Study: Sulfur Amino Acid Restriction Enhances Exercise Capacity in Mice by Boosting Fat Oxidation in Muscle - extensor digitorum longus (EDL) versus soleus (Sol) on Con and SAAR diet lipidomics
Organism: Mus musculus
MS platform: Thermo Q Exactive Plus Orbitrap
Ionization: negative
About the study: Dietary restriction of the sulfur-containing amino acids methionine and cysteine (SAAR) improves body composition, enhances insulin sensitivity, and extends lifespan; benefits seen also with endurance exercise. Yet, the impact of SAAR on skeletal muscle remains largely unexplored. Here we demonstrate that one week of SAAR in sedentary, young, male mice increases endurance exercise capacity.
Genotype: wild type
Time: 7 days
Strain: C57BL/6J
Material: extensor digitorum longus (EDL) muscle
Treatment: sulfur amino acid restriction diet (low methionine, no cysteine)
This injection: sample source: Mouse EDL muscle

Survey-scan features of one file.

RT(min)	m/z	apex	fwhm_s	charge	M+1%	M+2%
14.10	700.324	9.2e7	10	1	32	5
14.10	714.508	4.7e6	11	1	44	10
14.10	844.511	2.2e6	12	1	52	-
14.10	312.291	1.6e6	10	1	22	-
14.10	516.288	9.2e5	11	1	28	-
14.13	738.508	8.4e6	10	1	50	-
14.13	640.303	1.2e6	10	1	27	-
14.13	703.299	9.6e5	11	-	-	-
14.15	770.512	5.1e6	10	1	53	14
14.15	452.094	4.7e6	8	1	23	63
14.15	682.334	3.0e6	10	1	28	8
14.17	842.591	1.9e7	19	1	56	17
14.20	792.576	5.6e7	10	1	48	13
14.20	874.579	1.2e6	11	1	54	22
14.22	409.405	3.5e6	12	1	32	5
14.22	523.310	1.1e6	10	1	36	12
14.22	621.583	1.1e6	10	1	49	-
14.24	788.524	1.1e8	11	1	50	14
14.24	739.657	6.3e6	49	1	49	13
14.24	870.526	2.1e6	10	1	49	19
14.27	848.581	1.2e7	10	1	52	17
14.27	878.591	5.3e6	11	1	54	21
14.27	859.587	2.2e6	35	1	63	25
14.29	339.327	2.5e7	10	1	24	3
14.29	765.527	8.7e6	11	1	28	6
14.29	740.524	4.1e6	12	1	45	12
14.29	830.591	1.6e6	15	1	48	15
14.31	854.592	1.4e6	11	1	52	15
14.31	824.580	1.4e6	11	1	56	-
14.31	804.293	8.7e5	11	1	35	-
14.34	838.539	9.8e6	10	1	54	14
14.34	590.286	9.6e5	8	1	27	-
14.36	591.572	3.0e6	10	1	48	10
14.36	744.557	1.0e6	13	1	48	-
14.38	818.592	1.3e8	11	1	49	14
14.38	804.577	1.1e6	11	1	49	-
14.43	900.594	3.6e6	11	1	56	15
14.43	794.547	2.4e6	13	1	50	38
14.43	821.564	1.0e6	11	1	49	15
14.45	517.426	1.2e7	8	1	37	7
14.47	423.421	2.4e6	17	1	31	5
14.47	814.539	1.7e6	12	1	52	11
14.47	851.598	1.2e6	19	-	-	-
14.50	776.523	7.6e6	11	1	48	13
14.52	803.629	1.4e6	12	1	45	11
14.54	746.513	1.7e8	11	1	48	13
14.54	828.515	4.3e6	11	1	54	17
14.54	745.863	9.7e5	7	1	50	-
14.57	718.315	1.7e8	10	1	33	6
14.57	694.271	2.9e7	8	1	30	34
14.57	421.226	4.7e6	11	1	23	3
14.57	311.169	4.5e6	8	1	20	5
14.57	721.289	4.4e6	8	1	28	4
14.57	325.184	3.8e6	8	1	21	6
14.57	312.291	3.5e6	10	1	22	-
14.57	339.200	2.8e6	10	1	22	5
14.57	265.148	2.4e6	8	1	13	-
14.57	297.153	2.3e6	8	1	20	7
14.59	722.513	1.3e7	8	1	44	-
14.59	698.514	3.6e6	8	1	48	11
14.59	715.613	3.4e6	42	1	52	-
14.59	914.532	1.1e6	10	1	38	11
14.59	577.448	9.5e5	10	1	40	-
14.61	716.524	6.8e6	10	1	40	10
14.64	572.481	9.7e5	10	1	39	22
14.66	596.526	3.4e6	10	1	37	9
14.66	868.564	1.8e6	12	1	57	41
14.66	776.581	1.1e6	12	1	49	-
14.68	892.607	8.3e7	11	1	56	17
14.68	772.529	3.2e7	11	1	52	14
14.68	974.610	2.6e6	12	1	58	20
14.68	814.333	2.0e6	29	1	37	8
14.71	844.608	2.7e7	15	1	52	15
14.75	868.607	2.3e7	10	1	51	16
14.75	749.532	8.1e6	10	1	28	-
14.77	724.529	2.3e6	11	1	46	11
14.77	950.609	9.8e5	10	1	55	21
14.77	926.609	8.7e5	18	1	52	21
14.80	353.342	4.4e6	8	1	26	4
14.80	832.607	2.2e6	8	1	48	16
14.87	740.661	3.9e6	24	1	26	-
14.87	723.662	3.3e6	28	-	-	-
14.89	744.634	1.0e7	25	1	25	5
14.89	789.830	1.6e6	10	1	52	-
14.89	562.521	8.7e5	11	1	43	-
14.91	790.539	2.8e8	12	1	51	14
14.91	759.626	4.0e7	17	1	51	14
14.91	622.542	1.1e7	10	1	41	10
14.91	625.516	3.4e6	10	1	38	7
14.91	715.600	2.0e6	12	1	54	-
14.91	598.497	1.3e6	10	1	43	32
14.91	853.534	1.1e6	14	-	-	-
14.91	791.232	1.0e6	10	1	47	-
14.94	637.360	8.5e6	10	1	56	22
14.94	739.657	7.9e6	24	-	-	-
14.94	760.530	2.6e6	19	1	47	-
14.96	742.540	9.9e6	12	1	47	12
14.96	741.616	9.7e5	21	-	-	-
14.98	766.540	2.9e7	12	1	46	13
14.98	817.642	1.3e6	14	1	51	23
15.01	872.542	4.4e6	19	1	54	-
15.01	724.666	1.6e6	28	-	-	-
15.01	543.441	1.2e6	10	1	34	-
15.03	710.315	1.2e6	11	1	33	7
15.03	642.568	1.1e6	10	1	40	-
15.03	848.542	9.2e5	11	1	49	-
15.03	663.629	9.2e5	11	1	50	-
15.05	595.542	1.8e7	11	1	42	9
15.05	816.554	4.3e6	11	1	53	15
15.05	870.623	3.5e6	10	1	52	17
15.08	820.607	4.3e6	11	1	50	15
15.08	598.517	2.7e6	10	1	39	8
15.08	571.497	1.1e6	13	1	40	28
15.10	832.324	1.1e7	11	1	34	7
15.10	793.552	8.4e6	22	1	26	5
15.10	610.542	3.6e6	10	1	42	8
15.10	906.623	1.2e6	10	1	64	15
15.10	613.517	1.0e6	8	1	36	-
15.10	876.612	9.8e5	11	1	53	-
15.12	700.529	1.2e7	10	1	43	11
15.12	874.552	1.1e6	24	1	54	-
15.17	563.342	3.3e7	10	1	48	15
15.17	599.318	1.1e6	10	1	50	49
15.19	451.452	2.3e6	15	1	36	6
15.21	846.624	2.0e7	10	1	51	15
15.21	633.619	2.1e6	11	1	50	11
15.21	928.626	1.8e6	8	1	52	16
15.21	822.578	1.3e6	10	1	48	40
15.24	769.558	1.5e6	10	1	27	-
15.26	726.545	1.1e7	11	1	45	11
15.26	869.675	2.9e6	11	1	52	16
15.26	697.506	1.4e6	10	1	52	12
15.28	367.358	1.1e7	10	1	26	3
15.28	804.555	7.7e6	11	1	50	14
15.33	774.544	7.4e7	11	1	50	-
15.33	859.588	3.1e6	42	1	69	25
15.33	649.505	1.6e6	13	1	43	12
15.35	545.457	1.3e7	8	1	40	9
15.35	856.548	4.0e6	13	1	54	-
15.35	839.619	1.3e6	43	1	59	-
15.35	621.474	9.1e5	18	1	49	-
15.38	746.347	1.5e6	8	1	31	-
15.40	750.545	7.1e6	10	1	46	13
15.42	744.556	4.9e6	11	1	47	12
15.42	465.467	1.6e6	15	1	35	6
15.45	872.639	1.5e6	14	1	51	16
15.45	605.479	1.4e6	10	1	41	-
15.45	800.560	9.0e5	11	1	49	-
15.49	624.558	1.3e8	10	1	42	10
15.49	627.532	3.3e7	10	1	42	9
15.49	600.513	2.8e7	10	1	41	33
15.49	564.537	1.1e7	10	1	40	9
15.49	724.520	4.5e6	10	1	48	8
15.49	610.542	2.2e6	10	1	43	7
15.49	678.530	2.1e6	10	1	41	10
15.49	625.055	1.1e6	8	1	34	-
15.49	820.776	9.7e5	10	1	63	21
15.49	848.808	8.7e5	10	1	58	20
15.52	723.521	1.6e6	10	-	-	-
15.54	776.556	1.2e7	24	1	47	-
15.54	794.570	2.3e6	15	1	48	14
15.54	858.561	1.1e6	22	-	-	-
15.56	699.605	3.0e6	10	1	52	-
15.59	675.521	2.1e6	10	1	46	12
15.63	778.569	2.0e6	15	1	39	-
15.66	770.571	1.3e6	10	1	47	-
15.66	702.580	1.1e6	14	1	48	12
15.66	718.614	8.7e5	17	-	-	-
15.68	735.582	2.9e7	15	1	50	38
15.68	719.588	8.8e6	11	1	46	35
15.68	715.615	5.3e6	17	1	47	-
15.68	421.227	3.9e6	11	1	23	4
15.68	311.169	3.7e6	10	1	18	8
15.68	325.185	3.5e6	10	1	18	6
15.68	818.570	3.4e6	8	1	50	17
15.68	339.200	2.5e6	10	1	17	7
15.68	601.462	2.4e6	7	1	35	31
15.68	265.148	2.1e6	10	1	13	-
15.68	297.153	1.9e6	10	1	17	12
15.68	293.176	1.6e6	15	1	18	-
15.68	625.506	1.3e6	13	1	43	-
15.68	691.556	1.1e6	13	1	44	37
15.68	411.158	1.1e6	8	1	24	25
15.68	377.086	1.1e6	11	1	14	30
15.68	651.477	1.0e6	7	1	42	33
15.68	765.610	9.0e5	17	1	25	-
15.70	702.546	2.9e6	8	1	40	-
15.70	821.632	2.4e6	8	1	49	53
15.70	788.561	2.2e6	8	1	50	10
15.73	845.677	9.5e6	10	1	54	13
15.73	746.606	9.3e6	17	1	51	14
15.73	381.374	3.5e6	17	1	27	-
15.73	844.587	2.1e6	8	1	53	16
15.73	726.638	1.5e6	17	-	-	-
15.73	927.679	1.0e6	11	1	56	-
15.75	762.601	2.9e7	17	1	50	13
15.75	742.632	4.9e6	19	-	-	-
15.75	848.651	2.2e6	11	1	60	21
15.75	705.678	1.6e6	7	1	52	13
15.75	614.529	1.5e6	8	1	35	27
15.75	641.548	1.5e6	13	1	37	12
15.75	718.575	1.5e6	17	-	-	-
15.77	834.624	3.3e6	8	1	51	38
15.77	847.647	2.4e6	11	-	-	-
15.77	874.662	1.5e6	20	1	56	17
15.80	871.692	1.6e7	11	1	53	17
15.80	858.668	4.2e6	10	1	53	15
15.80	953.694	1.8e6	11	1	59	19
15.80	798.645	1.3e6	11	1	48	-
15.80	861.643	1.3e6	10	1	60	19
15.82	751.574	2.7e6	35	1	46	16
15.82	725.620	9.5e5	13	-	-	-
15.84	738.346	2.5e6	11	1	35	8
15.86	623.574	1.8e7	11	1	42	9
15.86	699.522	1.3e7	10	1	45	-
15.86	638.573	3.3e6	14	1	47	11
15.86	626.549	3.2e6	11	1	43	9
15.86	599.529	1.7e6	11	1	39	29
15.86	675.477	9.0e5	10	1	51	37
15.89	728.561	1.1e7	10	1	46	11
15.89	810.563	1.1e6	10	1	53	13
15.91	825.603	1.3e6	10	1	61	22
15.93	651.521	4.7e6	11	1	42	10
15.93	675.522	9.3e5	10	1	40	-
15.96	778.574	1.6e6	10	1	52	24
15.98	675.667	1.3e6	10	1	53	14
16.00	725.536	5.2e6	10	1	52	13
16.03	842.673	1.2e6	10	1	48	-
16.07	802.576	4.5e6	10	1	51	17
16.07	701.537	3.0e6	10	1	50	12
16.07	868.689	2.5e6	10	1	56	17
16.07	493.499	1.6e6	14	1	35	6
16.10	677.537	5.5e6	10	1	43	12
16.10	859.692	3.3e6	11	1	60	21
16.10	707.668	2.3e6	13	1	45	13
16.10	844.645	1.1e6	10	1	65	44
16.17	395.389	5.2e6	10	1	29	4
16.17	872.685	1.4e6	10	1	54	-
16.24	652.589	2.9e6	11	1	43	-
16.24	603.477	1.1e6	10	1	38	31
16.26	727.637	1.4e7	14	1	52	13
16.26	627.521	6.1e6	11	1	37	9
16.26	730.612	2.2e6	13	1	49	14
16.26	703.592	1.3e6	13	1	47	35
16.26	671.528	1.1e6	10	1	43	12
16.26	507.515	9.6e5	35	1	33	8
16.40	653.537	8.4e6	10	1	42	10
16.40	776.418	1.0e6	11	1	39	10
16.40	629.492	9.8e5	10	1	38	33
16.43	678.605	8.7e5	14	1	38	-
16.45	873.707	7.4e6	11	1	52	17
16.45	849.663	1.1e6	11	1	59	42
16.47	683.526	1.6e6	10	1	45	-
16.50	886.699	8.6e6	10	1	56	18
16.50	826.676	2.2e6	11	1	50	15
16.50	889.673	1.3e6	11	1	62	-
16.50	968.702	1.1e6	11	1	55	22
16.50	654.604	9.6e5	10	1	44	-
16.52	862.655	4.0e6	10	1	57	42
16.54	704.621	3.0e6	11	1	46	12
16.57	679.553	4.0e6	11	1	44	11
16.57	409.405	2.7e6	11	1	28	5
16.57	769.351	1.7e6	13	1	36	9
16.57	742.333	8.6e5	13	1	36	42
16.59	766.377	6.6e6	13	1	35	9
16.59	727.553	3.6e6	8	1	54	-
16.61	651.605	8.5e6	11	1	43	11
16.64	703.553	5.3e6	8	1	45	12
16.66	717.713	1.0e6	10	1	50	16
16.68	870.704	4.4e6	10	1	55	18
16.71	846.660	2.0e6	10	1	57	39
16.71	566.552	1.1e6	10	1	40	7
16.75	692.621	9.3e5	15	1	48	-
16.80	683.195	2.6e6	10	1	40	67
16.85	535.546	1.1e6	35	1	39	8
16.89	755.668	2.1e6	13	1	56	14
16.92	680.621	1.0e7	8	1	45	11
16.92	656.577	8.5e5	8	1	42	36
16.94	423.421	3.1e6	10	1	32	5
16.96	683.595	1.5e6	11	1	49	20
16.99	706.636	2.0e7	10	1	49	12
16.99	655.552	2.4e6	11	1	42	9
16.99	682.592	1.8e6	8	-	-	-
16.99	709.611	1.6e6	10	1	44	12
16.99	646.613	1.1e6	10	1	48	-
17.08	681.568	1.2e6	11	1	36	-
17.08	804.449	9.7e5	13	1	42	11
17.22	797.382	1.8e6	11	1	39	12
17.22	770.363	9.3e5	11	1	34	39
17.24	794.408	1.0e7	13	1	40	11
17.24	694.636	7.1e6	10	1	48	13
17.24	745.454	1.6e6	10	1	56	27
17.24	759.759	8.6e5	10	1	58	15
17.29	437.436	2.8e6	15	1	28	5
17.29	943.725	1.1e6	15	1	65	-
17.31	594.583	9.4e5	8	1	35	10
17.31	930.716	8.9e5	13	1	61	20
17.43	623.610	1.1e6	10	1	45	12
17.45	969.740	1.4e6	14	1	57	-
17.50	919.724	1.4e6	13	1	58	-
17.52	708.652	1.0e7	10	1	49	12
17.59	759.626	4.0e7	158	-	-	-
17.59	744.635	1.0e7	169	-	-	-
17.59	683.583	1.6e6	10	1	36	9
17.64	945.740	2.9e6	15	1	66	-
17.64	451.452	1.9e6	10	1	31	6
17.64	741.616	9.9e5	163	-	-	-
17.66	760.629	2.1e7	158	1	28	5
17.66	723.663	2.9e6	161	1	45	-
17.66	745.638	2.7e6	168	-	-	-
17.69	739.658	6.2e6	165	1	49	13
17.69	771.662	9.0e5	162	-	-	-
17.76	971.756	3.0e6	13	1	67	-
17.80	947.711	1.0e6	13	1	78	59
17.83	822.440	1.3e7	11	1	41	11
17.83	825.413	1.1e6	11	1	42	16
17.90	921.740	9.6e5	14	1	69	22
17.92	465.468	2.0e6	15	1	32	6
17.99	947.756	3.1e6	11	1	62	20
18.06	973.771	3.1e6	13	1	64	22
18.08	949.726	9.3e5	13	1	86	60
18.24	479.483	1.1e6	11	1	36	-
18.34	853.444	1.2e6	11	1	44	15
18.36	850.471	9.2e6	13	1	44	12
18.50	493.499	1.4e6	15	1	39	7
18.59	665.501	9.6e5	8	1	53	16
18.64	794.622	3.2e6	8	1	57	17
18.80	878.503	7.3e6	11	1	47	14
18.99	521.530	1.1e6	15	1	38	10
19.24	906.534	4.1e6	11	1	49	14
19.24	911.691	1.4e6	10	1	63	44
19.31	861.676	1.3e6	11	1	69	42
19.38	549.561	8.7e5	28	1	41	-
19.41	887.691	3.0e6	8	1	63	48
19.50	913.706	3.2e6	11	1	70	46
19.59	863.691	1.3e6	10	1	59	40
19.64	934.565	1.2e6	11	1	50	15
19.69	889.706	2.8e6	10	1	67	44
19.83	915.722	3.6e6	11	1	66	45
20.01	891.722	2.3e6	10	1	63	43
20.03	242.176	8.6e5	49	1	20	-
20.15	917.737	3.4e6	13	1	65	47
20.20	944.756	1.1e6	14	1	65	25
20.34	893.737	1.8e6	10	1	64	49
20.45	919.753	2.7e6	11	1	67	51
20.50	946.772	1.0e6	14	1	65	30
